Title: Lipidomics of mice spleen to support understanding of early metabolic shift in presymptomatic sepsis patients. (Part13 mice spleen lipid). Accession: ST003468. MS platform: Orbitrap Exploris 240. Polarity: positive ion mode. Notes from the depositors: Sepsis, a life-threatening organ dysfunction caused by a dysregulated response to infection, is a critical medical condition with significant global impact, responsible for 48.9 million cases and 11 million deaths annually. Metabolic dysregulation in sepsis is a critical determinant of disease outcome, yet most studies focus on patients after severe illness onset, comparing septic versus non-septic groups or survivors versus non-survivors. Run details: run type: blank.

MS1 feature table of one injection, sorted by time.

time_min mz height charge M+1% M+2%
14.58 615.455 4.8e4 - - -
14.59 570.435 6.3e4 - - -
14.59 624.630 6.0e4 - - -
14.59 601.374 5.7e4 - - -
14.59 794.581 5.6e4 - - -
14.59 856.637 5.1e4 - - -
14.60 1007.724 6.2e4 - - -
14.60 894.999 5.6e4 - - -
14.60 782.581 5.5e4 - - -
14.60 628.464 5.0e4 - - -
14.60 898.668 5.0e4 - - -
14.61 1246.433 6.6e4 - - -
14.61 782.687 6.5e4 - - -
14.62 772.567 6.5e4 - - -
14.62 743.546 6.1e4 - - -
14.62 653.408 4.9e4 - - -
14.62 617.384 4.7e4 - - -
14.63 637.469 5.8e4 - - -
14.63 836.623 5.1e4 - - -
14.64 1206.314 8.2e4 1 78 -
14.64 803.589 7.4e4 - - -
14.64 801.587 7.1e4 - - -
14.64 773.626 6.2e4 - - -
14.66 768.670 9.7e4 - - -
14.67 749.548 5.4e4 - - -
14.68 769.676 7.9e4 - - -
14.68 847.618 6.6e4 - - -
14.68 955.706 5.6e4 - - -
14.69 875.651 6.3e4 - - -
14.69 624.138 5.6e4 - - -
14.69 672.241 5.6e4 - - -
14.69 927.685 5.1e4 - - -
14.69 549.918 4.9e4 - - -
14.70 1499.466 1.1e5 - - -
14.70 1484.431 7.0e4 1 91 84
14.70 1498.465 6.8e4 - - -
14.70 791.591 5.2e4 - - -
14.71 638.693 1.0e5 1 57 -
14.71 565.603 9.8e4 - - -
14.71 1043.272 6.0e4 2 94 -
14.71 815.597 5.4e4 - - -
14.71 499.816 5.0e4 - - -
14.72 806.591 5.9e4 - - -
14.72 334.915 5.5e4 - - -
14.73 643.151 5.8e4 - - -
14.73 993.744 4.9e4 - - -
14.74 614.409 5.0e4 - - -
14.75 821.602 5.1e4 - - -
14.77 1146.340 5.1e4 - - -
14.78 846.293 1.6e5 1 86 78
14.78 617.466 7.2e4 - - -
14.78 875.985 5.4e4 - - -
14.78 914.346 5.0e4 - - -
14.78 568.348 4.8e4 - - -
14.79 911.665 6.1e4 - - -
14.79 607.459 5.6e4 - - -
14.80 642.603 1.2e5 1 51 -
14.80 746.561 5.8e4 - - -
14.80 817.945 5.4e4 - - -
14.81 663.532 8.7e4 - - -
14.81 1280.333 7.1e4 - - -
14.81 868.760 6.3e4 - - -
14.81 1278.335 6.2e4 - - -
14.81 666.002 5.7e4 - - -
14.81 895.334 5.6e4 - - -
14.81 607.566 5.5e4 - - -
14.81 703.507 4.9e4 - - -
14.82 812.696 1.0e5 1 49 -
14.82 925.272 5.1e4 - - -
14.83 848.626 4.9e4 - - -
14.84 759.900 7.1e4 - - -
14.85 908.791 1.7e5 1 71 -
14.85 913.747 1.3e5 1 51 -
14.85 837.290 6.3e4 - - -
14.86 964.854 9.5e4 - - -
14.86 653.408 5.5e4 - - -
14.86 585.443 5.3e4 - - -
14.88 587.585 1.4e5 - - -
14.88 786.415 1.3e5 1 57 -
14.88 624.677 8.1e4 - - -
14.88 746.260 5.7e4 - - -
14.88 895.000 5.3e4 - - -
14.89 776.573 7.0e4 - - -
14.90 672.491 5.3e4 - - -
14.90 609.882 5.1e4 - - -
14.90 541.450 5.0e4 - - -
14.90 885.716 5.0e4 - - -
14.91 740.676 1.9e5 1 49 -
14.91 689.569 1.8e5 - - -
14.91 1022.305 1.5e5 1 89 -
14.91 705.544 1.1e5 - - -
14.91 1021.304 9.5e4 - - -
14.91 726.662 7.4e4 - - -
14.92 878.817 1.6e5 1 50 -
14.92 832.607 8.3e4 - - -
14.92 519.139 6.9e4 - - -
14.92 587.868 6.9e4 - - -
14.93 789.078 8.0e4 - - -
14.93 836.958 7.7e4 - - -
14.93 614.409 6.7e4 - - -
14.94 798.594 1.2e5 - - -
14.94 856.306 9.9e4 - - -
14.94 712.682 8.8e4 - - -
14.94 441.361 5.5e4 - - -
14.94 357.147 5.4e4 - - -
14.94 573.440 5.0e4 - - -
14.95 760.224 2.0e5 - - -
14.95 779.243 1.7e5 - - -
14.95 748.545 1.7e5 - - -
14.95 1014.252 1.3e5 - - -
14.95 780.236 1.1e5 - - -
14.95 446.121 1.1e5 - - -
14.95 701.861 1.1e5 - - -
14.95 464.131 9.9e4 - - -
14.95 956.210 8.0e4 - - -
14.95 623.804 7.7e4 - - -
14.95 818.594 7.5e4 - - -
14.95 535.837 7.4e4 - - -
14.95 615.488 6.9e4 - - -
14.95 329.005 6.8e4 - - -
14.95 281.905 6.5e4 - - -
14.95 557.850 6.4e4 - - -
14.96 1420.166 2.0e5 - - -
14.96 672.411 1.5e5 - - -
14.96 760.644 1.4e5 - - -
14.96 810.602 1.4e5 2 92 -
14.96 753.062 1.4e5 - - -
14.96 743.634 1.3e5 - - -
14.96 690.501 1.2e5 - - -
14.96 836.621 1.2e5 - - -
14.96 897.666 1.1e5 - - -
14.96 662.833 1.1e5 - - -
14.96 745.548 1.1e5 1 71 -
14.96 1006.721 1.1e5 - - -
14.96 636.479 9.7e4 2 78 -
14.96 227.449 9.2e4 - - -
14.96 565.855 9.2e4 - - -
14.96 287.200 8.3e4 - - -
14.96 820.601 7.9e4 - - -
14.96 688.521 7.6e4 - - -
14.96 527.402 7.5e4 - - -
14.96 1130.333 6.2e4 - - -
14.97 470.369 1.6e5 - - -
14.97 796.581 1.3e5 - - -
14.97 784.577 1.1e5 - - -
14.97 346.009 1.0e5 - - -
14.97 777.576 1.0e5 - - -
14.97 436.400 9.6e4 - - -
14.97 739.886 9.4e4 - - -
14.97 817.609 9.2e4 - - -
14.97 984.727 9.1e4 2 94 -
14.97 469.296 7.8e4 - - -
14.97 736.585 7.5e4 - - -
14.97 363.310 7.4e4 - - -
14.97 300.202 6.9e4 - - -
14.97 710.520 6.8e4 - - -
14.97 261.131 6.8e4 - - -
14.97 298.083 6.5e4 - - -
14.97 464.431 6.0e4 - - -
14.97 480.426 5.1e4 - - -
14.99 720.538 1.0e5 - - -
14.99 731.535 9.9e4 - - -
14.99 847.620 8.6e4 - - -
14.99 477.302 7.5e4 - - -
14.99 623.388 5.9e4 - - -
14.99 447.117 5.7e4 - - -
15.00 695.021 1.2e5 - - -
15.00 615.455 8.9e4 - - -
15.01 741.552 1.0e5 - - -
15.01 869.147 9.0e4 - - -
15.01 425.914 7.2e4 - - -
15.02 832.504 9.0e4 - - -
15.02 1355.350 6.6e4 - - -
15.02 662.498 5.9e4 - - -
15.02 736.500 5.5e4 - - -
15.03 820.499 8.8e4 - - -
15.03 803.589 8.2e4 - - -
15.03 837.620 8.0e4 - - -
15.03 791.588 7.9e4 - - -
15.04 964.854 6.9e4 - - -
15.04 568.348 6.3e4 - - -
15.04 280.890 5.8e4 - - -
15.04 291.253 5.0e4 - - -
15.05 779.235 1.2e5 - - -
15.05 762.560 8.5e4 - - -
15.05 686.204 7.9e4 - - -
15.05 705.544 6.2e4 - - -
15.05 695.523 5.6e4 - - -
15.05 1041.635 5.3e4 - - -
15.06 211.144 7.5e4 - - -
15.06 540.411 7.4e4 - - -
15.06 982.279 6.8e4 - - -
15.06 327.008 5.9e4 - - -
15.06 601.471 5.4e4 - - -
15.06 242.925 5.4e4 - - -
15.07 730.535 1.3e5 - - -
15.07 875.652 1.1e5 - - -
15.07 952.578 9.9e4 - - -
15.07 1007.724 9.8e4 - - -
15.07 840.621 9.2e4 - - -
